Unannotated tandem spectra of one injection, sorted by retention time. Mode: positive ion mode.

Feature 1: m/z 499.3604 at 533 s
m/z 90.9761 (168); m/z 158.9649 (245); m/z 159.0350 (113); m/z 162.9116 (103); m/z 162.9928 (76); m/z 164.9351 (156); m/z 164.9887 (89); m/z 184.8896 (166); m/z 217.0837 (106); m/z 219.8454 (106)
m/z 226.9499 (84); m/z 228.9548 (91); m/z 252.8826 (89); m/z 256.1461 (84); m/z 256.2638 (117); m/z 261.0179 (76); m/z 268.8645 (146); m/z 268.9525 (89); m/z 269.2591 (98); m/z 294.8808 (81)
m/z 314.8506 (100); m/z 317.0874 (98); m/z 325.2135 (76); m/z 327.2246 (86); m/z 328.2282 (94); m/z 341.1972 (96); m/z 343.1314 (77); m/z 355.3387 (81); m/z 359.2127 (79); m/z 368.2970 (96)
m/z 373.2810 (106); m/z 383.1743 (96); m/z 403.6688 (86); m/z 408.8979 (93); m/z 497.3687 (88); m/z 499.3580 (999)

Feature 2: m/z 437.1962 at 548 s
m/z 134.9986 (151); m/z 149.0240 (207); m/z 161.8073 (154); m/z 183.1050 (163); m/z 184.8879 (368); m/z 185.8851 (160); m/z 206.0588 (151); m/z 214.0073 (154); m/z 214.2662 (163); m/z 218.0863 (176)
m/z 233.0911 (226); m/z 235.1332 (204); m/z 238.0707 (160); m/z 240.1672 (189); m/z 240.2596 (160); m/z 242.2822 (254); m/z 247.8653 (166); m/z 255.0589 (182); m/z 265.0542 (185); m/z 269.1186 (163)
m/z 270.2350 (195); m/z 273.0101 (163); m/z 278.2047 (210); m/z 293.2068 (189); m/z 297.1242 (154); m/z 298.2252 (189); m/z 298.3557 (179); m/z 304.1246 (163); m/z 313.1242 (154); m/z 323.1622 (151)
m/z 334.1357 (198); m/z 394.2065 (189); m/z 435.1967 (185); m/z 435.2274 (210); m/z 435.2641 (195); m/z 437.1952 (999)

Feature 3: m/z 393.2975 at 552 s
m/z 92.8905 (43); m/z 99.1289 (30); m/z 111.0481 (32); m/z 119.0885 (30); m/z 121.0320 (44); m/z 125.0225 (39); m/z 125.0581 (33); m/z 127.0490 (40); m/z 134.0604 (40); m/z 144.0930 (40)
m/z 149.0238 (999); m/z 150.0282 (102); m/z 158.9621 (37); m/z 167.0428 (44); m/z 175.0475 (34); m/z 176.0748 (31); m/z 184.8856 (41); m/z 186.9040 (38); m/z 191.0304 (32); m/z 200.9232 (30)
m/z 206.1170 (30); m/z 219.0680 (42); m/z 227.2433 (33); m/z 255.0560 (36); m/z 257.0917 (38); m/z 268.0565 (30); m/z 281.1799 (43); m/z 283.1873 (38); m/z 305.2072 (51); m/z 332.3358 (33)
m/z 346.1352 (37); m/z 347.2271 (31); m/z 351.1835 (62); m/z 379.3080 (40); m/z 391.3281 (32); m/z 393.2962 (276)

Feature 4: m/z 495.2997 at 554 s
m/z 90.9748 (60); m/z 107.9630 (44); m/z 133.0885 (58); m/z 134.1064 (44); m/z 157.0754 (44); m/z 158.9608 (79); m/z 170.9580 (48); m/z 178.9910 (42); m/z 184.8903 (54); m/z 206.1187 (45)
m/z 207.9923 (40); m/z 211.0685 (37); m/z 215.0496 (41); m/z 219.1033 (43); m/z 221.0054 (44); m/z 221.0674 (44); m/z 222.0143 (43); m/z 226.9406 (37); m/z 240.9176 (46); m/z 242.8395 (39)
m/z 244.8417 (39); m/z 262.8773 (37); m/z 288.1465 (54); m/z 306.1386 (44); m/z 328.1414 (40); m/z 363.2058 (40); m/z 367.1415 (38); m/z 371.1902 (37); m/z 372.1675 (41); m/z 398.0087 (37)
m/z 399.1716 (56); m/z 435.2160 (38); m/z 436.3365 (39); m/z 486.8441 (37); m/z 492.4403 (44); m/z 495.2980 (999)

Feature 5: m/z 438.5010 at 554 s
m/z 133.0243 (66); m/z 136.0611 (64); m/z 164.0705 (71); m/z 171.1166 (63); m/z 184.2014 (55); m/z 184.8905 (140); m/z 187.1541 (58); m/z 189.0873 (52); m/z 193.0028 (71); m/z 197.0784 (56)
m/z 214.2576 (114); m/z 215.2545 (71); m/z 217.0685 (54); m/z 230.0025 (52); m/z 242.2868 (65); m/z 243.2827 (64); m/z 245.0739 (72); m/z 254.8684 (73); m/z 255.1065 (57); m/z 264.1164 (64)
m/z 266.9152 (56); m/z 270.3178 (99); m/z 273.1907 (58); m/z 296.1723 (55); m/z 305.9960 (70); m/z 316.8535 (57); m/z 334.2774 (65); m/z 370.4476 (55); m/z 373.2383 (112); m/z 380.3036 (52)
m/z 391.2675 (67); m/z 400.2089 (109); m/z 419.3589 (73); m/z 435.3308 (62); m/z 436.3141 (58); m/z 438.5015 (999)

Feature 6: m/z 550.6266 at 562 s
m/z 58.0223 (56); m/z 90.9748 (63); m/z 102.9433 (77); m/z 162.9951 (55); m/z 165.1111 (66); m/z 171.0594 (66); m/z 184.8862 (130); m/z 188.9998 (52); m/z 189.0217 (51); m/z 201.0133 (54)
m/z 213.0645 (63); m/z 233.9204 (54); m/z 242.9231 (51); m/z 247.0928 (55); m/z 298.3466 (148); m/z 307.8872 (56); m/z 311.2871 (70); m/z 327.9146 (58); m/z 371.1646 (75); m/z 371.3282 (64)
m/z 373.2383 (56); m/z 409.1909 (61); m/z 425.6845 (64); m/z 426.9980 (62); m/z 430.7650 (64); m/z 437.1965 (77); m/z 454.2905 (145); m/z 455.9615 (54); m/z 482.2886 (59); m/z 493.9759 (63)
m/z 509.2515 (64); m/z 509.3592 (53); m/z 512.2842 (63); m/z 547.3421 (55); m/z 547.3997 (53); m/z 550.6254 (999)

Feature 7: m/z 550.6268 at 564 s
m/z 157.0903 (71); m/z 182.8925 (79); m/z 184.8862 (182); m/z 199.0508 (69); m/z 217.0834 (77); m/z 218.9179 (67); m/z 223.1354 (72); m/z 237.1911 (117); m/z 238.9057 (79); m/z 245.0751 (87)
m/z 246.0938 (67); m/z 251.1183 (76); m/z 268.8153 (79); m/z 291.1577 (68); m/z 298.3410 (101); m/z 299.2044 (105); m/z 302.1963 (71); m/z 305.2454 (80); m/z 329.0352 (88); m/z 331.1878 (69)
m/z 343.2158 (77); m/z 345.2296 (67); m/z 371.2010 (84); m/z 386.7859 (68); m/z 390.0377 (65); m/z 421.2296 (68); m/z 463.2406 (64); m/z 504.9674 (68); m/z 511.2948 (71); m/z 516.2875 (76)
m/z 529.3785 (81); m/z 531.4938 (75); m/z 534.1461 (75); m/z 547.4601 (79); m/z 548.6096 (91); m/z 550.6292 (999)

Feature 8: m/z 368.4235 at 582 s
m/z 96.9224 (110); m/z 102.0898 (126); m/z 107.0848 (135); m/z 128.9494 (126); m/z 145.0990 (84); m/z 164.9220 (73); m/z 175.0842 (77); m/z 183.1156 (93); m/z 184.8916 (155); m/z 186.0650 (77)
m/z 191.1429 (72); m/z 200.2024 (98); m/z 201.1231 (84); m/z 207.2160 (103); m/z 213.0107 (112); m/z 213.0891 (70); m/z 233.0758 (70); m/z 245.1621 (96); m/z 247.1051 (84); m/z 255.0573 (94)
m/z 268.2679 (101); m/z 284.2866 (84); m/z 287.2023 (77); m/z 311.2308 (119); m/z 320.2275 (82); m/z 324.3239 (176); m/z 325.1412 (72); m/z 325.2143 (93); m/z 326.2282 (100); m/z 328.0764 (72)
m/z 329.1143 (73); m/z 331.1840 (101); m/z 340.1528 (124); m/z 351.2390 (75); m/z 366.3608 (77); m/z 368.4234 (999)

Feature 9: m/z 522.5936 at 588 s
m/z 97.1064 (90); m/z 136.0679 (134); m/z 137.0087 (69); m/z 184.8887 (79); m/z 214.1786 (89); m/z 216.0213 (67); m/z 221.0052 (62); m/z 230.9772 (65); m/z 241.1569 (71); m/z 244.9379 (73)
m/z 270.3118 (81); m/z 282.1411 (70); m/z 287.1516 (61); m/z 298.3466 (55); m/z 300.8983 (69); m/z 313.1380 (60); m/z 316.1883 (85); m/z 329.0529 (56); m/z 345.2292 (70); m/z 349.0034 (65)
m/z 353.1790 (79); m/z 357.0450 (65); m/z 370.0533 (60); m/z 381.2110 (66); m/z 381.3343 (136); m/z 384.3380 (73); m/z 453.3245 (65); m/z 464.8418 (74); m/z 480.2542 (78); m/z 485.3141 (55)
m/z 485.4016 (57); m/z 488.2176 (59); m/z 509.4261 (62); m/z 522.5952 (999)

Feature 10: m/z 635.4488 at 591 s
m/z 107.9629 (70); m/z 146.1212 (64); m/z 148.1177 (58); m/z 162.9900 (56); m/z 170.0909 (47); m/z 171.0229 (47); m/z 179.0654 (55); m/z 184.8940 (65); m/z 197.0699 (62); m/z 219.0561 (63)
m/z 252.8854 (63); m/z 265.0962 (53); m/z 278.1949 (57); m/z 284.8083 (49); m/z 327.2165 (53); m/z 329.1792 (59); m/z 364.9961 (53); m/z 371.1595 (55); m/z 373.1537 (50); m/z 376.1434 (55)
m/z 377.2006 (60); m/z 409.1586 (56); m/z 409.1988 (57); m/z 429.9730 (60); m/z 463.3046 (48); m/z 473.4450 (55); m/z 491.3126 (50); m/z 505.4095 (61); m/z 526.8839 (55); m/z 564.3943 (51)
m/z 587.1901 (46); m/z 597.3644 (77); m/z 632.4797 (48); m/z 633.3870 (51); m/z 633.4386 (109); m/z 635.4469 (999)

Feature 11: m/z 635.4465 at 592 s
m/z 90.9747 (48); m/z 97.0947 (42); m/z 120.9877 (61); m/z 134.0948 (66); m/z 143.0709 (42); m/z 173.9575 (48); m/z 178.0082 (42); m/z 184.8872 (74); m/z 184.9846 (41); m/z 185.8941 (63)
m/z 205.0724 (50); m/z 226.9644 (41); m/z 282.8224 (61); m/z 284.8147 (53); m/z 295.1797 (47); m/z 326.9898 (41); m/z 327.3134 (45); m/z 333.2130 (53); m/z 337.0852 (62); m/z 351.1309 (42)
m/z 352.9101 (42); m/z 363.2510 (41); m/z 376.2320 (55); m/z 377.0962 (44); m/z 389.1976 (48); m/z 396.1979 (52); m/z 407.1985 (42); m/z 418.7603 (44); m/z 463.2573 (43); m/z 470.0984 (47)
m/z 509.3036 (53); m/z 623.4576 (68); m/z 630.0397 (62); m/z 633.4475 (56); m/z 633.8450 (53); m/z 635.4473 (999)

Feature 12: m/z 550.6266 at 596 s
m/z 90.9804 (59); m/z 135.0773 (50); m/z 163.0002 (46); m/z 169.9924 (47); m/z 171.0567 (57); m/z 185.0252 (49); m/z 188.0662 (44); m/z 209.1090 (53); m/z 211.0308 (46); m/z 219.1444 (47)
m/z 242.8456 (43); m/z 247.0551 (44); m/z 254.2783 (48); m/z 275.0898 (50); m/z 298.3501 (45); m/z 299.1939 (47); m/z 313.1750 (165); m/z 325.3349 (47); m/z 339.1178 (43); m/z 339.2166 (46)
m/z 341.1599 (53); m/z 344.2332 (47); m/z 350.1818 (58); m/z 368.3956 (46); m/z 370.0802 (43); m/z 400.0616 (53); m/z 419.2611 (47); m/z 433.2895 (52); m/z 465.2364 (47); m/z 493.1233 (49)
m/z 536.1049 (51); m/z 544.2783 (45); m/z 547.3458 (51); m/z 547.3972 (74); m/z 548.3459 (52); m/z 550.6261 (999)

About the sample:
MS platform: maXis
Sample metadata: run type: blank; method: C18 reverse phase, positive ESI LC-MS/MS
